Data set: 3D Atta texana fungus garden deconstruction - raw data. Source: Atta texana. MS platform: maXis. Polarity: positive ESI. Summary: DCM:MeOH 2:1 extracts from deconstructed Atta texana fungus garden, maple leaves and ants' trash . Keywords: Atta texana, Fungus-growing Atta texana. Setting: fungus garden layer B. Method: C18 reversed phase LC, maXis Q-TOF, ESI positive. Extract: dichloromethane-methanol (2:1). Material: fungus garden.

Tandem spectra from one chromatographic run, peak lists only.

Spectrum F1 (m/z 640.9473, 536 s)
mz|rel_int
640.945|100
173.153|16
231.195|6
115.111|5
214.155|3
185.132|3
117.093|3
371.241|3
289.238|2
429.282|2
281.105|2
174.156|2
255.154|2
485.342|1

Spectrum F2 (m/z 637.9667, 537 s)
mz|rel_int
173.153|100
115.112|35
231.196|33
185.134|19
233.174|15
117.090|15
371.242|14
174.156|13
214.155|11
175.131|10
369.260|8
427.305|8
429.289|8
430.290|8

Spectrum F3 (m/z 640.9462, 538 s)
mz|rel_int
640.945|100
173.154|19
267.086|5
231.194|5
115.112|5
174.158|4
214.155|4
371.239|3
411.361|3
255.156|3
445.309|2
429.281|2
538.441|2
311.220|2

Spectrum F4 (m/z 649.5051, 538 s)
mz|rel_int
173.152|100
231.197|49
117.092|40
115.113|38
233.171|32
175.133|25
647.440|22
538.336|18
133.103|14
174.157|14
173.119|11
181.125|11
346.273|10
504.380|10

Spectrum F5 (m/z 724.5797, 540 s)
mz|rel_int
335.196|100
465.332|41
276.269|28
679.525|27
336.199|23
391.261|17
466.335|15
353.206|14
595.469|12
377.250|9
337.201|6
277.272|6
680.523|6
259.244|6

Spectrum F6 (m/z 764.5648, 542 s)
mz|rel_int
764.562|100
184.073|18
485.245|13
705.545|10
189.163|8
495.268|7
541.320|6
149.059|5
107.052|5
429.197|5
761.519|5
323.163|5
163.121|5
464.348|4

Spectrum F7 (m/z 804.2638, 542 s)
mz|rel_int
593.272|100
533.254|55
594.279|40
802.462|34
801.458|34
592.266|33
534.258|20
595.282|12
311.115|8
801.561|7
802.566|6
165.053|6
291.088|5
219.108|5

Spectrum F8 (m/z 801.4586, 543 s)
mz|rel_int
593.274|100
801.455|59
533.252|46
594.285|40
592.268|40
472.145|24
534.259|23
492.175|19
184.075|19
237.110|12
522.188|11
473.155|9
535.259|8
235.170|8

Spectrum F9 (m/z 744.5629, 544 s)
mz|rel_int
267.089|100
276.267|57
285.096|44
277.270|25
341.156|22
265.075|21
249.076|19
283.081|18
286.277|17
397.223|15
239.082|14
184.071|14
293.137|13
286.101|13

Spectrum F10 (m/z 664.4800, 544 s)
mz|rel_int
664.476|100
552.352|45
173.155|30
278.140|26
380.205|24
553.357|22
440.228|16
662.499|16
324.142|14
550.372|13
436.271|11
260.127|10
231.193|10
334.196|10

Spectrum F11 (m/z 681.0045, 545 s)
mz|rel_int
173.154|100
296.188|54
231.197|30
174.154|21
117.093|18
314.202|15
175.132|13
115.116|13
184.063|12
679.478|12
214.156|11
679.440|10
233.177|10
291.215|10

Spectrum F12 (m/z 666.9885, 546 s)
mz|rel_int
173.153|100
664.477|59
665.481|31
231.194|27
115.111|24
117.092|18
552.353|15
175.133|12
185.133|12
233.175|12
371.237|11
622.023|9
369.264|8
347.281|7

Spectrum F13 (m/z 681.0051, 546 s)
mz|rel_int
173.153|100
115.112|37
231.195|31
391.261|24
465.337|23
117.090|20
233.173|20
296.183|20
175.134|15
392.258|14
353.209|11
521.395|10
174.154|9
237.108|9

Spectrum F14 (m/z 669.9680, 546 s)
mz|rel_int
669.967|100
173.153|37
115.112|18
231.194|11
214.155|9
185.134|8
429.286|6
573.489|5
243.174|4
117.090|4
622.032|4
174.157|4
233.173|4
387.275|3

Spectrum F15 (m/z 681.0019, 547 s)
mz|rel_int
173.153|100
391.258|40
231.196|36
465.334|27
335.198|25
233.176|17
175.132|13
174.158|12
521.390|12
409.269|11
392.256|10
466.330|10
522.392|8
117.092|8

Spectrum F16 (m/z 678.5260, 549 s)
mz|rel_int
173.153|100
117.092|29
231.194|20
233.174|17
115.113|15
175.132|14
465.338|14
675.490|9
232.196|9
676.521|7
278.231|6
335.191|6
577.511|6
174.155|6

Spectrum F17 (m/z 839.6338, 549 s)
mz|rel_int
362.160|100
380.169|86
436.231|40
316.151|23
334.164|20
363.163|19
378.153|18
839.622|15
360.145|15
381.174|15
290.178|14
394.221|14
281.104|11
288.162|10

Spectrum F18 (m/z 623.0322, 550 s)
mz|rel_int
540.007|100
623.032|84
477.987|35
558.018|33
393.969|27
455.989|18
475.992|17
621.450|17
541.011|14
415.971|13
413.978|12
331.952|9
289.941|8
290.925|7

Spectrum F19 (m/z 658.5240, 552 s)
mz|rel_int
239.055|100
221.045|65
295.123|31
241.072|26
195.067|23
242.075|17
197.082|17
297.127|17
313.131|14
181.119|10
193.049|10
169.048|10
222.063|9
658.517|8

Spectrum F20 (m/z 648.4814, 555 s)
mz|rel_int
286.145|100
190.122|50
304.155|49
322.162|48
245.118|32
287.149|20
406.221|19
350.160|18
434.297|17
229.069|17
276.160|17
648.474|14
490.348|13
217.123|12

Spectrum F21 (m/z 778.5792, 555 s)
mz|rel_int
778.580|100
184.074|1
496.319|1
285.140|1

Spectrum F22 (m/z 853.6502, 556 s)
mz|rel_int
334.164|100
352.175|82
306.169|29
288.159|22
332.152|20
335.171|19
853.651|17
316.152|17
350.158|16
353.177|16
260.168|11
519.344|10
295.115|9
464.302|9

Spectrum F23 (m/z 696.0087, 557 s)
mz|rel_int
173.153|100
231.196|42
115.111|20
175.134|18
117.092|17
233.174|16
185.135|14
174.158|14
289.240|10
371.240|9
214.154|8
429.285|8
232.197|7
249.204|7

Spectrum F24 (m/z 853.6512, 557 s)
mz|rel_int
334.164|100
352.176|96
853.646|23
288.159|21
316.154|19
306.171|18
353.178|18
335.169|14
260.166|11
332.148|10
350.155|8
464.299|7
270.149|7
295.116|6

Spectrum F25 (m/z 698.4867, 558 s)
mz|rel_int
698.486|100
173.153|25
231.195|7
115.113|6
185.133|5
117.090|4
429.284|3
243.176|3
174.156|3
214.157|3
371.242|2
311.219|2
545.367|2
487.329|2

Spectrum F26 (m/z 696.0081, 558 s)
mz|rel_int
173.153|100
115.113|39
231.195|38
214.154|23
174.155|20
429.282|17
289.236|16
371.241|16
185.133|15
117.089|15
233.177|13
175.132|11
391.261|9
427.301|8

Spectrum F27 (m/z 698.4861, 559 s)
mz|rel_int
698.486|100
173.153|21
231.194|7
214.154|6
115.110|6
243.177|4
185.133|3
429.280|3
369.262|3
174.157|3
487.321|2
233.173|2
117.089|2
289.236|2

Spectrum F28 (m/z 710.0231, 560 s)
mz|rel_int
173.155|100
250.145|41
231.195|31
115.114|22
707.641|22
175.132|19
429.282|14
233.174|13
174.156|13
289.232|11
232.202|10
706.619|10
291.229|8
251.152|8

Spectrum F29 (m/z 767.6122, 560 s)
mz|rel_int
308.148|100
309.151|21
382.224|18
290.137|17
666.531|14
424.269|14
767.617|12
326.159|11
244.131|11
554.399|9
262.140|8
288.122|6
280.151|6
306.135|6

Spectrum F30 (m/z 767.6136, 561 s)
mz|rel_int
308.149|100
309.156|13
244.133|12
290.140|12
262.145|10
306.135|10
326.161|10
666.535|8
280.153|8
424.270|8
288.123|7
767.611|7
324.147|6
234.150|6

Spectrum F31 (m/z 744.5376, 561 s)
mz|rel_int
744.537|100
308.148|20
572.392|15
684.513|15
309.153|9
742.518|9
685.526|8
632.411|7
305.172|6
290.141|5
460.266|5
262.147|4
573.396|4
253.110|3

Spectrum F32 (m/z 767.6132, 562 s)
mz|rel_int
308.149|100
309.152|16
290.138|14
262.142|12
244.133|10
326.158|10
767.609|9
280.153|7
306.133|6
288.121|5
452.336|5
340.209|5
216.135|4
512.357|4

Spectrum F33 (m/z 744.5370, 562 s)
mz|rel_int
744.536|100
684.514|22
308.148|19
251.090|18
742.515|11
632.411|10
363.167|10
685.518|9
572.391|9
309.149|8
244.131|7
290.138|5
269.101|5
262.146|5

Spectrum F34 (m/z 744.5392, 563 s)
mz|rel_int
744.536|100
251.091|52
308.150|17
632.417|16
684.521|15
742.521|10
572.390|10
262.146|8
685.514|8
326.159|7
290.140|6
234.146|6
309.150|6
489.311|6

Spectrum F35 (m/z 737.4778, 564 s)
mz|rel_int
737.476|100
308.148|40
244.131|8
280.154|6
216.140|6
262.142|6
575.427|5
309.151|5
306.131|5
326.163|3
234.150|3
279.133|3
266.139|3
288.120|3

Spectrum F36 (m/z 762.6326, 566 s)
mz|rel_int
345.177|100
363.191|37
317.188|28
346.182|24
273.194|19
308.148|15
364.192|14
306.133|12
288.123|12
762.643|10
324.145|10
318.188|9
271.185|8
241.192|7

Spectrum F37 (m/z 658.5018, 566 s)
mz|rel_int
658.499|100
656.485|39
546.372|32
544.358|20
434.252|12
432.234|7
547.378|7
225.075|6
545.362|5
320.106|4
433.231|4
227.090|3
416.246|2
435.255|2

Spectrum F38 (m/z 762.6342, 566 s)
mz|rel_int
345.181|100
363.193|28
177.087|14
308.146|14
317.187|13
306.134|12
346.179|12
273.194|10
762.643|10
271.181|9
184.071|9
475.317|8
281.151|6
299.178|6

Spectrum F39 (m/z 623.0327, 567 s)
mz|rel_int
540.004|100
623.025|98
477.987|32
558.014|27
455.985|26
393.969|22
413.974|22
475.990|22
415.968|20
541.008|15
331.950|12
478.983|11
333.950|10
351.962|10

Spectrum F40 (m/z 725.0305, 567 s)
mz|rel_int
173.152|100
115.113|43
231.194|37
175.132|26
666.518|22
233.173|18
429.277|17
117.090|15
289.234|14
667.537|13
185.132|12
658.506|12
234.176|10
174.161|10

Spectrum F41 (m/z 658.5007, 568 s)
mz|rel_int
658.500|100
546.377|29
434.251|13
547.378|9
656.492|4
264.126|2
227.092|2
544.359|2
435.256|2
548.382|1
322.128|1
265.123|1
169.056|1
416.238|1

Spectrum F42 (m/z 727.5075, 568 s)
mz|rel_int
727.506|100
173.154|32
231.195|16
214.155|14
185.132|10
666.531|8
174.155|7
115.110|7
429.279|6
667.533|5
371.239|5
710.664|5
382.229|4
233.175|4

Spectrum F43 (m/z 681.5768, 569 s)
mz|rel_int
264.124|100
282.133|49
265.125|22
192.138|20
236.127|16
190.125|9
165.127|7
163.112|6
218.117|6
238.141|5
283.141|5
237.128|4
168.104|4
207.065|4

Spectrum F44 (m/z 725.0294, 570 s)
mz|rel_int
173.153|100
231.195|40
185.134|21
214.156|17
115.112|15
117.092|14
174.156|14
175.132|13
289.236|13
666.529|11
371.240|9
233.176|8
311.220|8
272.197|8

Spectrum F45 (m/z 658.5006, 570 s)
mz|rel_int
658.498|100
546.370|24
656.478|13
434.242|9
547.380|9
227.090|8
544.354|8
207.066|6
264.122|5
191.068|4
197.080|4
181.079|4
304.121|4
225.076|4

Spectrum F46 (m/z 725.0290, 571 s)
mz|rel_int
173.153|100
231.194|30
185.133|19
115.111|18
214.156|17
117.090|13
233.174|11
174.157|10
429.282|10
289.237|8
666.538|7
371.241|7
445.313|6
272.198|6

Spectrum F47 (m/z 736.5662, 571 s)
mz|rel_int
173.153|100
231.196|35
575.424|19
115.112|16
117.091|14
265.179|12
345.185|12
233.174|12
175.133|11
177.088|11
289.235|8
733.559|8
337.229|8
338.238|7

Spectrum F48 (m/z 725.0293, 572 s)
mz|rel_int
173.153|100
231.195|51
185.133|27
117.092|24
115.111|23
214.156|20
233.173|15
243.177|13
289.236|12
174.159|12
666.528|12
175.133|11
255.155|9
249.202|9

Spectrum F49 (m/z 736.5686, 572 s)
mz|rel_int
173.156|100
733.554|38
734.567|31
231.196|25
115.114|19
233.177|18
175.134|18
345.179|18
117.092|17
289.245|14
291.215|12
232.194|10
185.134|9
159.136|9

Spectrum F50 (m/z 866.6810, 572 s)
mz|rel_int
435.282|100
305.149|96
323.161|69
607.427|64
547.410|45
761.603|33
417.278|33
565.417|30
477.294|30
453.297|27
449.299|27
608.437|26
306.151|22
593.279|22

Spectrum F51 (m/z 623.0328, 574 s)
mz|rel_int
623.034|100
540.006|98
558.028|39
477.988|33
393.974|32
475.994|26
415.974|22
413.976|21
541.016|17
455.989|15
331.952|14
351.962|12
288.930|9
602.020|9

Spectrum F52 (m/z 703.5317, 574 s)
mz|rel_int
177.088|100
265.175|42
337.235|37
193.123|15
216.137|9
425.319|8
107.087|7
353.260|7
179.106|6
492.337|6
209.149|6
147.112|5
338.237|5
266.179|5

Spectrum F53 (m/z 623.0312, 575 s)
mz|rel_int
623.036|100
540.007|89
477.993|34
455.987|29
475.992|25
393.968|23
415.974|20
558.011|18
331.962|11
541.005|11
351.961|9
353.951|9
373.963|9
309.949|7

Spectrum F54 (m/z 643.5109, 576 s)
mz|rel_int
177.088|100
193.118|51
337.234|37
497.379|14
194.122|8
338.238|7
178.090|6
209.149|4
498.383|4
353.266|3
265.180|2
179.104|2
249.146|2
191.103|2

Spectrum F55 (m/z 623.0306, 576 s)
mz|rel_int
540.004|100
623.032|79
558.019|48
393.972|36
477.988|35
475.991|34
455.987|24
415.974|22
331.955|19
541.009|15
351.959|11
413.982|11
289.943|11
247.936|8

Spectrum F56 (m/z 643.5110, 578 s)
mz|rel_int
177.088|100
193.119|81
337.235|41
497.377|19
178.090|16
338.239|8
353.266|7
194.126|6
498.399|4
265.181|4
163.114|4
147.116|3
233.064|3
179.107|3

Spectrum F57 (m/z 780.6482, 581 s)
mz|rel_int
391.257|100
521.394|47
735.576|39
409.271|33
522.396|24
392.262|18
736.589|15
651.524|12
410.268|10
279.134|9
652.547|9
251.141|7
623.463|7
233.129|7

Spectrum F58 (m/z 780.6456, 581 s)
mz|rel_int
391.258|100
521.396|38
735.586|26
392.262|20
279.136|20
409.271|16
522.398|13
251.137|10
736.588|8
651.531|8
623.459|7
539.404|6
652.532|5
233.128|4

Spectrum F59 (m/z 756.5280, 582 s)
mz|rel_int
173.154|100
756.534|86
214.154|20
185.132|18
231.194|16
174.156|15
184.071|12
289.239|11
371.248|11
233.172|10
645.440|9
387.268|9
347.279|8
299.064|7

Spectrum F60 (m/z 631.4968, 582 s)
mz|rel_int
474.315|100
530.378|81
586.439|36
475.317|25
531.382|23
418.248|21
587.439|14
419.250|8
362.185|6
532.379|5
476.325|3
295.163|2
363.191|2
440.158|2

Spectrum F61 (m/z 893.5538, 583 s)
mz|rel_int
539.242|100
540.245|36
615.258|17
893.553|15
541.244|8
616.259|5
362.160|4
614.248|3
380.169|3
583.231|2
570.260|2
617.263|2
360.144|2
555.237|2

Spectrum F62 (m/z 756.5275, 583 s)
mz|rel_int
173.153|100
756.530|92
231.193|54
214.154|25
289.240|19
115.111|15
175.133|12
185.135|11
117.090|9
243.178|9
191.166|8
174.160|8
189.149|8
485.340|8

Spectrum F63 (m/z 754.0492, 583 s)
mz|rel_int
173.153|100
231.196|30
115.112|23
233.175|22
214.156|14
174.154|13
185.136|12
289.234|12
232.199|12
175.135|11
429.276|8
347.281|8
117.092|7
249.209|7

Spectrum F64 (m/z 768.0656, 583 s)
mz|rel_int
173.152|100
231.197|55
115.113|39
174.155|24
233.178|20
117.090|16
429.280|15
175.134|15
347.284|11
507.379|11
159.135|10
765.601|9
285.095|8
117.123|8

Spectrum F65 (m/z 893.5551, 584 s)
mz|rel_int
539.241|100
540.244|37
615.258|17
893.553|16
541.249|7
616.262|5
380.168|4
362.160|4
583.236|3
614.250|2
360.148|2
570.264|1
316.154|1

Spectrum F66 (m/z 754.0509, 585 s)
mz|rel_int
173.154|100
231.194|36
115.112|34
117.090|19
233.173|15
174.154|14
429.279|13
243.171|11
289.238|11
371.245|10
369.254|10
214.157|9
291.216|9
311.214|8

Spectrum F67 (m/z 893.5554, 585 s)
mz|rel_int
539.242|100
540.245|37
615.258|19
893.553|13
616.261|7
541.245|7
380.169|6
362.159|5
583.231|3
614.248|2
538.236|2
436.233|2
570.260|1
542.232|1

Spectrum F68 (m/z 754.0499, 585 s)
mz|rel_int
173.154|100
231.195|36
115.113|22
174.158|20
117.089|15
267.088|15
175.129|14
429.290|12
214.159|11
233.177|10
185.136|9
301.220|8
659.480|7
347.266|6

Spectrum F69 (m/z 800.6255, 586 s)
mz|rel_int
267.086|100
285.096|77
221.080|53
265.070|45
283.085|38
341.158|32
350.194|30
249.079|24
339.142|24
540.384|22
223.094|20
286.100|17
451.259|12
325.101|11

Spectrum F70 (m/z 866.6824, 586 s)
mz|rel_int
593.275|100
533.255|47
592.267|46
761.602|3
594.279|3
534.255|2
561.251|1
323.160|1
459.217|1
762.607|1

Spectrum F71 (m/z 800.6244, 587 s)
mz|rel_int
267.084|100
285.096|79
341.162|35
249.074|17
265.075|17
223.098|14
221.079|13
205.083|13
237.073|12
325.098|12
268.086|11
283.081|11
286.103|11
410.259|10

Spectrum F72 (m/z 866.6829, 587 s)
mz|rel_int
593.274|100
533.253|50
592.266|48
594.277|3
761.607|1
534.259|1
459.218|1
565.281|1
561.249|1

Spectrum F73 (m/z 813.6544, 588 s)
mz|rel_int
480.333|100
424.271|51
554.403|49
350.196|46
481.336|36
368.206|32
425.270|24
238.068|19
396.268|18
610.458|18
555.409|18
351.197|16
210.074|16
256.078|15

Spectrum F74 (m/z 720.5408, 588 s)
mz|rel_int
720.546|100
608.419|54
496.292|43
324.147|41
497.293|35
278.138|34
306.131|21
390.261|21
234.151|16
436.270|16
548.396|15
452.299|14
609.423|14
562.420|11

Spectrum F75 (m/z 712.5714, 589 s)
mz|rel_int
239.055|100
221.044|28
295.118|27
149.059|20
257.065|19
193.048|12
313.126|12
195.063|11
240.056|10
177.053|9
433.306|6
351.176|5
227.174|5
149.135|5

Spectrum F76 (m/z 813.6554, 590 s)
mz|rel_int
424.269|100
554.405|77
350.196|65
480.332|63
555.412|37
442.282|36
368.213|30
396.277|29
210.075|27
425.267|26
481.334|23
312.147|23
294.137|20
238.070|18

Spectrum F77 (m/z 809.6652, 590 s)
mz|rel_int
336.144|100
424.269|42
290.139|40
350.193|39
554.401|37
246.150|37
480.331|32
316.117|29
238.073|24
392.208|24
442.279|21
368.205|16
266.144|14
498.345|13

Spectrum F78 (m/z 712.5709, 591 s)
mz|rel_int
239.055|100
221.044|24
177.054|17
149.061|16
313.128|13
257.069|12
295.120|12
240.057|10
193.050|8
211.068|5
222.047|5
195.068|5
241.065|4
314.133|4

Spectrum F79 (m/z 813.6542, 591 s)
mz|rel_int
424.267|100
480.331|64
554.406|63
350.196|38
442.283|31
368.207|30
336.143|28
396.275|21
312.142|21
425.275|19
610.464|17
481.340|15
279.085|14
238.070|14

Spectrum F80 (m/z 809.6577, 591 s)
mz|rel_int
336.145|100
246.148|63
290.141|61
424.268|51
392.207|40
480.332|38
554.410|32
337.149|27
244.135|26
350.192|23
318.132|22
442.278|19
238.072|17
316.116|14

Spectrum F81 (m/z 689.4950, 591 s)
mz|rel_int
689.496|100
577.367|22
578.365|13
465.249|8
579.381|6
109.102|5
239.059|5
353.123|5
687.472|4
96.093|4
169.049|3
115.102|3
178.070|3
173.137|3

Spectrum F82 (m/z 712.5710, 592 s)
mz|rel_int
239.055|100
241.071|67
221.045|59
257.066|27
313.128|22
195.064|21
297.135|18
149.059|17
169.048|16
295.118|14
433.307|13
197.080|12
177.058|11
151.072|11

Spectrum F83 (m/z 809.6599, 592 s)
mz|rel_int
336.144|100
290.140|53
246.148|31
318.134|29
244.133|24
392.207|21
337.146|18
424.271|18
169.054|18
334.127|17
316.120|17
291.139|16
411.221|13
294.133|12

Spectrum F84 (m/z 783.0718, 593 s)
mz|rel_int
521.399|100
173.154|85
336.144|52
231.194|45
391.262|42
522.401|33
735.589|24
233.175|24
392.267|23
409.273|21
185.133|19
736.596|19
354.157|19
392.213|17

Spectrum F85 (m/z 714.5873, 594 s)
mz|rel_int
241.071|100
169.050|36
221.044|36
239.054|34
223.060|28
297.131|23
242.076|20
151.076|15
259.085|15
197.080|14
195.068|14
433.312|9
179.031|8
213.077|7

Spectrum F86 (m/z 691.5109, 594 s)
mz|rel_int
691.513|100
689.495|24
579.386|21
577.376|11
580.389|9
467.261|6
449.250|4
465.242|3
578.372|2
581.394|2
105.072|1
169.051|1
673.543|1
574.523|1

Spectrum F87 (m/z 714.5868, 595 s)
mz|rel_int
241.070|100
221.044|78
239.056|38
169.050|29
197.081|24
223.060|22
313.135|14
195.066|14
297.132|13
179.030|9
222.044|8
242.072|8
151.075|7
315.144|7

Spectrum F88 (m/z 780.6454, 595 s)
mz|rel_int
391.258|100
521.392|60
409.269|39
522.398|31
173.151|30
735.591|26
392.261|19
279.135|15
651.530|14
736.589|12
539.407|10
363.263|9
231.195|8
623.460|8

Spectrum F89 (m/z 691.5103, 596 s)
mz|rel_int
691.511|100
689.498|56
579.388|23
577.369|21
465.245|7
580.384|7
578.374|7
467.259|6
353.117|4
635.440|4
673.569|4
449.249|3
173.132|3
466.260|3

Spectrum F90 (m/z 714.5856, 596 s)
mz|rel_int
241.069|100
221.043|94
239.054|56
169.049|45
195.065|34
197.078|31
223.059|25
151.075|21
297.137|20
295.116|19
433.306|15
179.033|14
213.072|12
257.069|11

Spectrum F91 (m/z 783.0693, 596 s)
mz|rel_int
173.153|100
521.392|65
231.194|41
214.155|25
409.265|25
115.110|23
522.399|19
336.144|19
391.259|18
117.091|14
233.174|14
735.588|12
232.196|11
429.285|11
